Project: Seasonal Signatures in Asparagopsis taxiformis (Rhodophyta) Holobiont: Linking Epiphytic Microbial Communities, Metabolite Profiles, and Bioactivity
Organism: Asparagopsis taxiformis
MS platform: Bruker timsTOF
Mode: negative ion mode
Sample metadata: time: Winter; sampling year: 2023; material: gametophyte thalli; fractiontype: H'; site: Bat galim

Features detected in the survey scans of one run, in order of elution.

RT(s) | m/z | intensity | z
454 | 719.3700 | 2.7e3 | -
455 | 437.2921 | 4.1e3 | -
455 | 327.2547 | 1.9e3 | -
457 | 505.1239 | 4.4e3 | -
457 | 281.2495 | 4.2e3 | -
457 | 419.1519 | 1.2e3 | -
457 | 367.1640 | 1.0e3 | -
459 | 417.2110 | 4.4e3 | -
459 | 429.2483 | 1.4e3 | -
461 | 553.1103 | 4.5e3 | -
461 | 263.2025 | 2.8e3 | -
461 | 487.3069 | 2.4e3 | -
464 | 469.2858 | 3.7e3 | -
464 | 479.0949 | 3.4e3 | -
465 | 539.3241 | 3.1e3 | -
467 | 459.1220 | 3.6e3 | -
467 | 457.1244 | 3.6e3 | -
467 | 665.3564 | 1.6e3 | -
468 | 289.0103 | 4.7e3 | -
468 | 569.0660 | 3.7e3 | -
468 | 471.7570 | 2.0e3 | -
469 | 263.1658 | 2.9e3 | -
469 | 325.2756 | 2.1e3 | -
470 | 505.1100 | 4.8e3 | -
470 | 447.1387 | 2.7e3 | -
471 | 599.3447 | 3.0e3 | -
471 | 698.9307 | 3.0e3 | -
473 | 333.2443 | 4.6e3 | -
474 | 391.2496 | 4.6e3 | -
474 | 394.3332 | 3.9e3 | -
474 | 309.2436 | 2.6e3 | -
477 | 742.9218 | 4.6e3 | -
477 | 887.4840 | 3.3e3 | 1
477 | 447.3158 | 2.2e3 | -
480 | 253.0939 | 3.2e3 | -
480 | 619.2358 | 2.9e3 | -
480 | 363.1920 | 2.8e3 | -
480 | 383.1752 | 2.7e3 | -
480 | 409.2966 | 2.3e3 | -
480 | 236.1058 | 1.4e3 | -
482 | 309.2056 | 4.0e3 | -
482 | 573.3268 | 2.0e3 | -
482 | 535.2884 | 1.9e3 | -
482 | 367.1633 | 1.9e3 | -
484 | 323.2602 | 4.3e3 | -
484 | 478.3290 | 2.4e3 | -
485 | 627.2977 | 3.4e3 | -
485 | 485.7730 | 2.4e3 | -
487 | 393.2651 | 3.2e3 | -
487 | 672.4166 | 1.6e3 | -
488 | 403.2897 | 3.9e3 | -
488 | 565.0534 | 3.7e3 | -
488 | 188.9055 | 1.3e3 | -
489 | 363.2553 | 2.9e3 | -
489 | 903.5147 | 1.7e3 | -
491 | 327.2912 | 4.7e3 | -
491 | 563.3444 | 2.7e3 | -
493 | 687.3761 | 2.1e3 | -
495 | 485.1553 | 4.8e3 | -
495 | 493.3010 | 4.6e3 | -
495 | 487.1534 | 4.3e3 | -
495 | 481.3002 | 3.9e3 | -
495 | 645.3870 | 3.8e3 | -
495 | 747.3987 | 3.0e3 | -
495 | 606.9991 | 2.6e3 | -
496 | 253.6710 | 2.4e3 | -
496 | 761.4133 | 1.9e3 | -
496 | 221.1551 | 1.8e3 | -
498 | 533.1416 | 4.6e3 | -
498 | 311.2601 | 3.5e3 | -
498 | 869.5220 | 1.4e3 | -
499 | 701.3926 | 1.6e3 | -
500 | 271.2284 | 1.9e3 | -
500 | 493.3562 | 1.8e3 | -
502 | 571.8463 | 1.6e3 | -
503 | 443.1425 | 2.3e3 | -
503 | 672.4156 | 1.4e3 | -
503 | 429.2480 | 1.3e3 | -
504 | 495.3159 | 4.5e3 | -
504 | 435.2760 | 1.6e3 | -
504 | 499.7888 | 1.5e3 | -
505 | 457.3178 | 2.8e3 | -
507 | 371.2213 | 4.6e3 | -
507 | 609.4386 | 3.5e3 | -
508 | 633.5290 | 4.5e3 | -
508 | 872.4927 | 2.1e3 | -
508 | 487.1916 | 1.4e3 | -
510 | 507.3155 | 4.1e3 | -
511 | 571.5143 | 4.1e3 | -
511 | 534.3540 | 1.3e3 | -
513 | 325.2760 | 3.1e3 | -
513 | 343.2679 | 1.9e3 | -
514 | 223.1344 | 4.0e3 | -
514 | 489.3624 | 3.7e3 | -
514 | 347.2213 | 3.6e3 | -
514 | 623.4171 | 1.4e3 | -
516 | 839.5154 | 2.2e3 | -
516 | 429.2484 | 1.4e3 | -
517 | 433.3336 | 3.6e3 | -
517 | 341.3070 | 2.6e3 | -
517 | 585.8616 | 1.6e3 | -
518 | 427.2892 | 4.3e3 | -
518 | 437.3102 | 2.0e3 | -
519 | 871.5418 | 2.9e3 | 1
521 | 513.8043 | 1.8e3 | -
524 | 337.2756 | 1.8e3 | -
525 | 680.6206 | 2.5e3 | -
526 | 397.2758 | 1.7e3 | -
526 | 297.2444 | 1.4e3 | -
528 | 467.2327 | 2.9e3 | -
530 | 341.2704 | 4.8e3 | -
530 | 859.4681 | 2.9e3 | -
530 | 262.8218 | 1.6e3 | -
530 | 551.3409 | 1.6e3 | -
530 | 623.4164 | 1.5e3 | -
530 | 368.3180 | 1.4e3 | -
531 | 428.3386 | 4.9e3 | -
531 | 350.3073 | 4.3e3 | -
531 | 414.3227 | 2.7e3 | -
531 | 535.1783 | 1.4e3 | -
533 | 853.5100 | 1.8e3 | -
533 | 411.2562 | 1.7e3 | -
533 | 875.4939 | 1.4e3 | -
535 | 725.2139 | 2.3e3 | -
535 | 855.5457 | 1.9e3 | -
537 | 655.4076 | 3.8e3 | 1
537 | 591.4127 | 2.9e3 | -
537 | 188.9057 | 1.5e3 | -
537 | 117.9287 | 1.4e3 | -
539 | 621.4055 | 4.4e3 | 1
539 | 896.5443 | 4.3e3 | -
539 | 411.1704 | 2.4e3 | -
539 | 887.5030 | 2.1e3 | -
539 | 367.1635 | 1.4e3 | -
539 | 477.3432 | 1.4e3 | -
539 | 172.9106 | 1.3e3 | -
541 | 667.4434 | 3.1e3 | -
541 | 505.3371 | 2.5e3 | -
541 | 527.8201 | 2.3e3 | -
541 | 626.4465 | 2.1e3 | -
541 | 425.1859 | 1.7e3 | -
541 | 221.1554 | 1.4e3 | -
543 | 590.4104 | 4.5e3 | -
543 | 315.1959 | 2.3e3 | -
544 | 783.4698 | 4.8e3 | 1
544 | 672.2942 | 3.4e3 | 1
544 | 841.4759 | 2.2e3 | -
544 | 437.3098 | 2.1e3 | -
544 | 781.4561 | 1.4e3 | -
546 | 799.4661 | 4.7e3 | 1
546 | 489.3019 | 4.0e3 | -
546 | 829.4752 | 3.1e3 | 1
546 | 861.4852 | 2.3e3 | -
546 | 739.2305 | 2.3e3 | -
546 | 470.2618 | 1.5e3 | -
548 | 837.4848 | 3.3e3 | -
548 | 633.5272 | 2.5e3 | -
548 | 855.5461 | 2.2e3 | -
548 | 716.5990 | 1.5e3 | -
550 | 281.6898 | 4.9e3 | -
550 | 489.1910 | 1.9e3 | -
550 | 663.4307 | 1.9e3 | -
550 | 503.3572 | 1.3e3 | -
552 | 922.5589 | 5.0e3 | -
552 | 431.3199 | 4.3e3 | -
552 | 363.2526 | 3.8e3 | -
552 | 869.5130 | 3.7e3 | -
552 | 619.4052 | 2.9e3 | -
552 | 283.1575 | 1.7e3 | -
552 | 491.3557 | 1.3e3 | -
554 | 845.5049 | 4.6e3 | 1
554 | 666.3034 | 3.6e3 | 1
554 | 496.2831 | 2.1e3 | -
554 | 617.2029 | 1.8e3 | -
554 | 883.5408 | 1.8e3 | -
556 | 680.3191 | 5.1e3 | -
556 | 785.4844 | 3.7e3 | 1
556 | 415.1623 | 3.7e3 | -
556 | 640.4627 | 3.6e3 | -
556 | 801.4793 | 2.7e3 | -
556 | 831.4891 | 2.5e3 | -
556 | 476.2761 | 2.4e3 | -
556 | 603.1869 | 2.3e3 | -
556 | 541.8360 | 2.2e3 | -
556 | 509.2050 | 1.9e3 | -
556 | 391.0222 | 1.2e3 | -
558 | 516.2891 | 4.9e3 | 1
558 | 633.4209 | 2.3e3 | -
558 | 555.2104 | 2.3e3 | -
558 | 487.1923 | 1.8e3 | -
559 | 572.4371 | 3.9e3 | -
559 | 640.3036 | 3.2e3 | -
559 | 410.2671 | 1.8e3 | -
559 | 730.6294 | 1.2e3 | -
561 | 628.4251 | 3.0e3 | -
561 | 668.3189 | 2.1e3 | -
561 | 913.5328 | 1.9e3 | -
561 | 899.5181 | 1.8e3 | -
561 | 861.4989 | 1.7e3 | -
561 | 859.4929 | 1.6e3 | -
563 | 751.4678 | 5.0e3 | -
563 | 677.4479 | 4.4e3 | -
563 | 545.3889 | 3.0e3 | -
563 | 830.4776 | 1.5e3 | -
565 | 630.4425 | 4.5e3 | -
565 | 134.8949 | 4.4e3 | -
565 | 172.9108 | 3.4e3 | -
565 | 590.4469 | 2.9e3 | -
567 | 637.4328 | 5.0e3 | 1
567 | 644.4542 | 3.6e3 | -
569 | 469.2875 | 3.2e3 | -
569 | 429.1783 | 2.6e3 | -
569 | 911.3815 | 2.5e3 | -
569 | 223.1346 | 1.7e3 | -
569 | 337.2371 | 1.6e3 | -
569 | 523.1718 | 1.3e3 | -
571 | 455.3396 | 2.4e3 | -
571 | 555.8507 | 2.2e3 | -
572 | 632.4572 | 2.9e3 | -
574 | 656.4584 | 3.7e3 | -
574 | 847.5201 | 1.9e3 | -
574 | 136.8920 | 1.6e3 | -
576 | 652.2881 | 2.0e3 | -
576 | 118.9185 | 1.8e3 | -
578 | 626.5642 | 1.7e3 | -
578 | 913.3973 | 1.4e3 | -
580 | 597.2575 | 5.1e3 | -
580 | 837.5163 | 4.8e3 | 1
580 | 531.1203 | 3.8e3 | -
580 | 720.2957 | 3.8e3 | -
580 | 328.2861 | 2.1e3 | -
580 | 443.1949 | 1.7e3 | -
580 | 144.9651 | 1.6e3 | -
582 | 857.5066 | 3.1e3 | -
582 | 851.5137 | 1.6e3 | -
582 | 435.2980 | 1.4e3 | -
582 | 865.5305 | 1.2e3 | -
584 | 649.4382 | 3.7e3 | -
584 | 839.5525 | 3.3e3 | 1
584 | 885.5527 | 2.5e3 | -
584 | 899.5709 | 1.7e3 | -
584 | 511.2610 | 1.4e3 | -
584 | 832.4934 | 1.2e3 | -
586 | 651.4487 | 4.6e3 | 1
586 | 523.3984 | 4.6e3 | -
586 | 697.4105 | 4.0e3 | -
586 | 637.4336 | 3.4e3 | -
586 | 658.4759 | 3.2e3 | -
586 | 517.3908 | 3.2e3 | -
586 | 868.5382 | 3.0e3 | -
586 | 503.3743 | 2.3e3 | -
586 | 737.4795 | 1.7e3 | -
586 | 680.6205 | 1.3e3 | -
587 | 509.2838 | 2.7e3 | -
587 | 953.5860 | 2.5e3 | -
587 | 805.5097 | 1.8e3 | -
589 | 628.4630 | 4.2e3 | -
589 | 321.2808 | 4.1e3 | -
589 | 642.4803 | 2.2e3 | -
589 | 601.4532 | 2.0e3 | -
591 | 626.4815 | 3.8e3 | -
591 | 537.3075 | 3.0e3 | -
591 | 459.3279 | 3.0e3 | -
591 | 487.3818 | 2.7e3 | -
591 | 569.8668 | 2.1e3 | -
591 | 795.4921 | 1.6e3 | -
591 | 582.5114 | 1.4e3 | -
593 | 459.3481 | 3.6e3 | -
593 | 611.2737 | 2.5e3 | -
595 | 668.4952 | 5.1e3 | -
595 | 405.0374 | 4.0e3 | -
595 | 612.2741 | 3.8e3 | -
595 | 680.3194 | 3.6e3 | 1
595 | 441.2637 | 3.4e3 | -
595 | 488.2588 | 3.2e3 | -
595 | 305.0045 | 2.0e3 | -
595 | 536.2957 | 1.7e3 | -
595 | 539.4148 | 1.6e3 | -
597 | 351.2529 | 4.9e3 | -
597 | 556.3025 | 4.4e3 | -
597 | 666.3038 | 3.9e3 | 1
597 | 332.2975 | 3.3e3 | -
597 | 365.2660 | 2.9e3 | -
597 | 345.0163 | 1.8e3 | -
597 | 704.5750 | 1.5e3 | -
598 | 679.2766 | 2.9e3 | -
600 | 365.3432 | 4.5e3 | -
600 | 481.3538 | 3.1e3 | -
600 | 885.5393 | 2.1e3 | -
602 | 481.3031 | 1.9e3 | -
602 | 720.3218 | 1.8e3 | -
604 | 353.2162 | 4.4e3 | -
604 | 555.2679 | 4.3e3 | 1
604 | 124.9246 | 2.1e3 | -
606 | 603.4669 | 4.3e3 | 1
606 | 479.3753 | 3.8e3 | -
606 | 663.5192 | 2.0e3 | -
606 | 236.1059 | 1.6e3 | -
608 | 626.2721 | 2.1e3 | -
610 | 633.4383 | 4.4e3 | -
610 | 221.1553 | 2.2e3 | -
611 | 381.3380 | 5.0e3 | -
611 | 643.4627 | 3.2e3 | 1
611 | 528.4276 | 2.4e3 | -
611 | 574.4324 | 2.1e3 | -
611 | 381.3742 | 1.9e3 | -
611 | 811.5221 | 1.7e3 | -
613 | 214.8354 | 4.9e3 | -
613 | 541.4304 | 4.2e3 | -
613 | 564.4053 | 3.0e3 | -
613 | 583.8822 | 2.5e3 | -
613 | 588.4488 | 1.4e3 | -
613 | 576.4395 | 1.4e3 | -
615 | 328.2862 | 2.8e3 | -
615 | 424.4248 | 2.1e3 | -
615 | 406.2892 | 1.9e3 | -
615 | 669.4793 | 1.7e3 | -
615 | 673.2987 | 1.6e3 | -
616 | 414.3748 | 3.8e3 | -
616 | 989.3700 | 2.4e3 | -
616 | 975.3527 | 2.3e3 | -
616 | 483.3695 | 1.2e3 | -
616 | 757.6561 | 1.1e3 | -
618 | 622.5058 | 3.2e3 | -
618 | 668.5112 | 3.1e3 | -
618 | 599.3692 | 1.8e3 | -
618 | 126.9220 | 1.6e3 | -
620 | 743.4745 | 3.7e3 | -
620 | 1002.3523 | 2.1e3 | -
620 | 666.4940 | 1.5e3 | -
622 | 841.4772 | 3.2e3 | 1
622 | 855.4906 | 2.7e3 | -
622 | 561.4477 | 2.5e3 | -
622 | 489.2613 | 1.6e3 | -
622 | 1004.3496 | 1.5e3 | -
624 | 821.5456 | 5.0e3 | -
624 | 367.2319 | 3.6e3 | -
624 | 825.5746 | 3.2e3 | 1
624 | 395.3538 | 2.5e3 | -
624 | 827.5553 | 2.1e3 | -
624 | 1012.3806 | 1.9e3 | -
624 | 701.5426 | 1.8e3 | -
624 | 569.3304 | 1.6e3 | -
624 | 633.4729 | 1.5e3 | -
624 | 1026.3977 | 1.4e3 | -
624 | 378.2975 | 1.1e3 | -
626 | 839.5903 | 3.4e3 | 1
626 | 911.5531 | 3.0e3 | -
626 | 839.4961 | 2.8e3 | -
626 | 833.3290 | 1.8e3 | -
628 | 332.2963 | 2.2e3 | -
628 | 405.0376 | 2.0e3 | -
628 | 678.2788 | 1.6e3 | -
628 | 597.8987 | 1.4e3 | -
628 | 623.4911 | 1.4e3 | -
628 | 556.2694 | 1.3e3 | -
629 | 351.2036 | 4.8e3 | 1
629 | 818.3097 | 4.5e3 | 1
629 | 757.4505 | 4.0e3 | 1
629 | 391.0218 | 3.4e3 | -
629 | 476.2769 | 2.3e3 | -
629 | 496.2828 | 2.2e3 | -
629 | 852.5215 | 1.8e3 | -
629 | 393.3746 | 1.8e3 | -
629 | 526.3132 | 1.8e3 | -
629 | 489.3822 | 1.5e3 | -
629 | 591.4301 | 1.4e3 | -
629 | 294.1800 | 1.2e3 | -
631 | 529.4311 | 4.0e3 | -
631 | 677.2796 | 1.5e3 | -
633 | 832.3247 | 4.1e3 | -
633 | 475.3229 | 4.0e3 | -
633 | 674.4977 | 3.5e3 | -
633 | 264.8197 | 2.5e3 | -
633 | 361.3121 | 2.3e3 | -
633 | 899.5521 | 1.4e3 | -
633 | 680.2773 | 1.1e3 | -
635 | 651.4425 | 2.2e3 | -
635 | 228.8335 | 1.3e3 | -
637 | 611.3852 | 2.8e3 | -
637 | 721.5477 | 2.6e3 | -
637 | 262.8217 | 2.3e3 | -
637 | 129.0560 | 1.8e3 | -
637 | 718.6089 | 1.8e3 | -
637 | 615.3626 | 1.4e3 | -
639 | 328.2864 | 2.5e3 | -
639 | 171.1031 | 1.7e3 | -
639 | 549.4250 | 1.6e3 | -
639 | 174.0776 | 1.1e3 | -
641 | 781.4680 | 4.1e3 | 1
641 | 525.3114 | 4.1e3 | -
641 | 797.5433 | 3.9e3 | -
641 | 745.4901 | 2.7e3 | -
641 | 872.7020 | 2.5e3 | -
641 | 665.4901 | 2.2e3 | -
641 | 734.3106 | 2.2e3 | -
641 | 729.4336 | 2.0e3 | -
641 | 345.2841 | 1.1e3 | -
643 | 717.4740 | 3.6e3 | -
643 | 174.8413 | 3.5e3 | -
